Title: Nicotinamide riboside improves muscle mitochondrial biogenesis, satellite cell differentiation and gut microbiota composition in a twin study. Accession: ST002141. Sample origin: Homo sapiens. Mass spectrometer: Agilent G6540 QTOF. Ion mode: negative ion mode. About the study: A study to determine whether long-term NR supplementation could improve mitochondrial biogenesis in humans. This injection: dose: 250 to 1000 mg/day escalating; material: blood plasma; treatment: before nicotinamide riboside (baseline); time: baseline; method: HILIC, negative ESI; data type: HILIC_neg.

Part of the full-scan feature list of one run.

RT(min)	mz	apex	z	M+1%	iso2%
0.46	505.004	2.1e3	-	-	-
0.46	373.000	2.1e3	-	-	-
0.46	384.995	2.1e3	-	-	-
0.46	259.000	2.1e3	-	-	-
0.46	555.002	1.9e3	-	-	-
0.46	496.997	1.9e3	-	-	-
0.46	513.002	1.8e3	-	-	-
0.46	544.996	1.8e3	-	-	-
0.46	370.997	1.8e3	-	-	-
0.46	534.997	1.8e3	-	-	-
0.46	444.993	1.8e3	-	-	-
0.46	312.995	1.7e3	-	-	-
0.46	230.989	1.7e3	-	-	-
0.46	386.994	1.7e3	-	-	-
0.46	562.999	1.7e3	-	-	-
0.46	320.996	1.7e3	-	-	-
0.46	619.004	1.6e3	-	-	-
0.46	593.001	1.6e3	-	-	-
0.46	316.998	1.6e3	-	-	-
0.46	527.002	1.6e3	-	-	-
0.46	655.000	1.6e3	-	-	-
0.46	665.009	1.5e3	-	-	-
0.46	639.001	1.5e3	-	-	-
0.46	543.001	1.5e3	-	-	-
0.46	537.002	1.5e3	-	-	-
0.46	701.005	1.5e3	-	-	-
0.46	474.996	1.5e3	-	-	-
0.46	314.992	1.5e3	-	-	-
0.46	520.995	1.5e3	-	-	-
0.46	673.002	1.5e3	-	-	-
0.46	584.998	1.4e3	-	-	-
0.46	366.994	1.4e3	-	-	-
0.46	284.996	1.4e3	-	-	-
0.46	364.999	1.4e3	-	-	-
0.46	570.999	1.4e3	-	-	-
0.46	761.007	1.4e3	-	-	-
0.46	382.997	1.4e3	-	-	-
0.46	709.010	1.4e3	-	-	-
0.46	510.999	1.4e3	-	-	-
0.46	745.006	1.3e3	-	-	-
0.46	574.998	1.3e3	-	-	-
0.47	440.997	2.9e3	-	-	-
0.47	194.989	2.8e3	-	-	-
0.47	416.999	2.5e3	-	-	-
0.47	341.000	2.3e3	-	-	-
0.47	334.993	2.2e3	-	-	-
0.47	356.996	2.2e3	-	-	-
0.47	336.994	2.2e3	-	-	-
0.47	502.997	2.2e3	-	-	-
0.47	412.997	2.1e3	-	-	-
0.47	466.997	2.1e3	-	-	-
0.47	483.001	2.1e3	-	-	-
0.47	438.997	2.0e3	-	-	-
0.47	402.995	1.9e3	-	-	-
0.47	498.998	1.9e3	-	-	-
0.47	448.999	1.9e3	-	-	-
0.47	447.001	1.9e3	-	-	-
0.47	346.997	1.8e3	-	-	-
0.47	354.995	1.8e3	-	-	-
0.47	436.992	1.8e3	-	-	-
0.47	583.001	1.8e3	-	-	-
0.47	478.993	1.8e3	-	-	-
0.47	524.996	1.8e3	-	-	-
0.47	458.993	1.8e3	-	-	-
0.47	518.996	1.7e3	-	-	-
0.47	615.003	1.7e3	-	-	-
0.47	480.996	1.7e3	-	-	-
0.47	426.992	1.7e3	-	-	-
0.47	500.997	1.7e3	-	-	-
0.47	605.004	1.6e3	-	-	-
0.47	493.001	1.6e3	-	-	-
0.47	652.999	1.6e3	-	-	-
0.47	645.000	1.6e3	-	-	-
0.47	600.998	1.5e3	-	-	-
0.47	556.999	1.5e3	-	-	-
0.47	192.992	1.5e3	-	-	-
0.47	634.999	1.4e3	-	-	-
0.47	694.998	1.4e3	-	-	-
0.47	292.988	1.4e3	-	-	-
0.47	577.002	1.4e3	-	-	-
0.47	228.991	1.4e3	-	-	-
0.47	304.993	1.4e3	-	-	-
0.47	631.002	1.4e3	-	-	-
0.47	588.994	1.4e3	-	-	-
0.47	737.012	1.4e3	-	-	-
0.47	795.008	1.3e3	-	-	-
0.47	727.005	1.3e3	-	-	-
0.47	364.993	1.3e3	-	-	-
0.47	671.003	1.3e3	-	-	-
0.47	765.006	1.3e3	-	-	-
0.47	709.003	1.3e3	-	-	-
0.47	611.000	1.3e3	-	-	-
0.48	516.996	2.1e3	-	-	-
0.48	362.991	1.9e3	-	-	-
0.48	434.997	1.8e3	-	-	-
0.48	594.997	1.8e3	-	-	-
0.48	687.004	1.7e3	-	-	-
0.48	551.000	1.6e3	-	-	-
0.48	528.999	1.5e3	-	-	-
0.48	561.006	1.5e3	-	-	-
0.48	388.992	1.5e3	-	-	-
0.48	707.004	1.4e3	-	-	-
0.48	661.000	1.3e3	-	-	-
0.49	398.999	1.5e3	-	-	-
0.50	465.004	2.6e3	-	-	-
0.50	406.994	2.1e3	-	-	-
0.50	572.993	1.6e3	-	-	-
0.50	454.999	1.6e3	-	-	-
0.50	342.988	1.4e3	-	-	-
0.50	641.003	1.4e3	-	-	-
0.51	213.023	3.7e4	1	10	-
0.51	203.001	3.5e3	-	-	-
0.52	667.003	1.7e3	-	-	-
0.52	550.996	1.4e3	-	-	-
0.53	419.059	3.6e3	-	-	-
0.53	107.051	1.8e3	-	-	-
0.53	384.990	1.4e3	-	-	-
0.54	187.007	5.9e4	1	8	-
0.54	504.999	1.4e3	-	-	-
0.55	172.992	2.3e4	-	-	-
0.55	382.993	2.0e3	-	-	-
0.56	492.994	1.4e3	-	-	-
0.57	663.004	1.4e3	-	-	-
0.58	367.159	1.9e4	1	23	-
0.59	369.174	1.0e4	1	20	-
0.60	178.881	5.2e3	-	-	-
0.61	627.001	1.5e3	-	-	-
0.62	180.879	3.0e3	-	-	-
0.62	446.998	1.5e3	-	-	-
0.64	179.058	4.8e3	-	-	-
0.65	434.996	1.7e3	-	-	-
0.65	484.995	1.6e3	-	-	-
0.65	414.996	1.4e3	-	-	-
0.65	597.002	1.4e3	-	-	-
0.66	852.576	1.3e4	1	46	-
0.66	850.562	1.2e4	1	61	-
0.66	854.590	1.2e4	1	51	-
0.66	324.993	2.3e3	-	-	-
0.66	394.988	2.1e3	-	-	-
0.66	341.002	2.0e3	-	-	-
0.66	306.997	2.0e3	-	-	-
0.66	450.998	1.6e3	-	-	-
0.66	491.000	1.6e3	-	-	-
0.66	514.997	1.6e3	-	-	-
0.66	501.001	1.5e3	-	-	-
0.66	478.998	1.5e3	-	-	-
0.66	529.005	1.4e3	-	-	-
0.66	605.001	1.4e3	-	-	-
0.66	485.000	1.4e3	-	-	-
0.66	623.003	1.3e3	-	-	-
0.66	404.997	1.3e3	-	-	-
0.67	826.561	2.7e4	1	50	-
0.67	824.545	6.9e3	-	-	-
0.67	455.003	1.8e3	-	-	-
0.67	426.991	1.7e3	-	-	-
0.67	368.992	1.7e3	-	-	-
0.67	448.999	1.7e3	-	-	-
0.67	336.991	1.6e3	-	-	-
0.67	386.995	1.5e3	-	-	-
0.67	398.999	1.4e3	-	-	-
0.67	517.001	1.4e3	-	-	-
0.67	572.999	1.4e3	-	-	-
0.67	380.996	1.3e3	-	-	-
0.67	412.993	1.3e3	-	-	-
0.67	527.003	1.3e3	-	-	-
0.67	302.989	1.3e3	-	-	-
0.68	828.574	1.4e4	1	43	-
0.68	830.591	1.1e4	1	53	19
0.68	350.994	2.1e3	-	-	-
0.68	468.993	1.8e3	-	-	-
0.68	436.998	1.6e3	-	-	-
0.68	384.994	1.5e3	-	-	-
0.68	291.002	1.5e3	-	-	-
0.68	464.999	1.5e3	-	-	-
0.68	342.990	1.4e3	-	-	-
0.69	802.561	4.1e4	1	49	-
0.69	804.575	1.8e4	1	36	-
0.69	800.543	2.6e3	-	-	-
0.69	967.005	2.0e3	-	-	-
0.69	294.989	2.0e3	-	-	-
0.69	382.999	1.6e3	-	-	-
0.69	384.998	1.5e3	-	-	-
0.69	346.995	1.5e3	-	-	-
0.69	502.992	1.5e3	-	-	-
0.69	564.995	1.4e3	-	-	-
0.69	482.997	1.4e3	-	-	-
0.69	430.998	1.4e3	-	-	-
0.70	776.547	2.6e3	-	-	-
0.70	318.987	1.8e3	-	-	-
0.73	579.000	1.3e3	-	-	-
0.77	103.040	7.7e3	-	-	-
0.78	117.056	3.2e3	-	-	-
0.78	386.990	1.5e3	-	-	-
0.79	488.999	1.3e3	-	-	-
0.81	388.996	1.3e3	-	-	-
0.85	268.986	1.5e3	-	-	-
0.93	129.056	1.7e4	1	8	-
0.98	764.556	7.9e3	1	44	11
0.98	762.540	3.5e3	1	54	-
0.98	61.988	2.0e3	-	-	-
